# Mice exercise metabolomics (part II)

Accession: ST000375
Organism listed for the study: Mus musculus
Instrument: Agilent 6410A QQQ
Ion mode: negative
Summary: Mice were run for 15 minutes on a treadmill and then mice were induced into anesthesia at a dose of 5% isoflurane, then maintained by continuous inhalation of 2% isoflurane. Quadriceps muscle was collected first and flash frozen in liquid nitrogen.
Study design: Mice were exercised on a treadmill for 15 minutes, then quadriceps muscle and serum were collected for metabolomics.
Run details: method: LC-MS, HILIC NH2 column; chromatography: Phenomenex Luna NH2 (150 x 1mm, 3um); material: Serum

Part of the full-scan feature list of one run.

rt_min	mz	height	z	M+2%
19.57	294.895	7.0e2	-	-
19.59	260.922	9.7e2	-	-
19.59	380.905	7.1e2	-	-
19.61	174.060	7.3e2	-	-
19.61	250.982	6.5e2	-	-
19.62	343.998	1.6e3	-	-
19.62	219.849	1.3e3	-	-
19.62	335.797	7.8e2	-	-
19.66	289.911	1.3e3	-	-
19.66	276.938	8.1e2	-	-
19.66	235.185	6.6e2	-	-
19.67	174.959	1.7e3	-	-
19.67	143.111	1.1e3	-	-
19.69	488.285	8.0e2	-	-
19.71	141.021	7.0e2	-	-
19.71	259.822	6.6e2	-	-
19.72	249.038	1.7e3	-	-
19.74	272.886	1.6e3	1	-
19.74	337.899	1.5e3	-	-
19.74	268.903	1.3e3	-	-
19.74	325.022	1.2e3	-	-
19.74	488.280	6.9e2	-	-
19.76	283.268	1.4e3	-	-
19.76	290.910	1.3e3	-	-
19.76	134.897	1.2e3	-	-
19.76	276.932	9.0e2	-	-
19.76	209.065	6.7e2	-	-
19.77	255.826	1.9e3	-	-
19.77	257.822	1.7e3	-	-
19.77	338.898	1.1e3	-	-
19.81	199.809	1.5e3	-	-
19.81	335.903	1.4e3	-	-
19.81	395.870	8.0e2	-	-
19.82	212.933	8.2e2	-	-
19.82	116.964	7.6e2	-	-
19.84	194.910	2.0e3	-	-
19.84	366.891	1.9e3	-	-
19.84	157.126	1.7e3	-	-
19.84	164.839	7.5e2	-	-
19.84	193.057	7.2e2	-	-
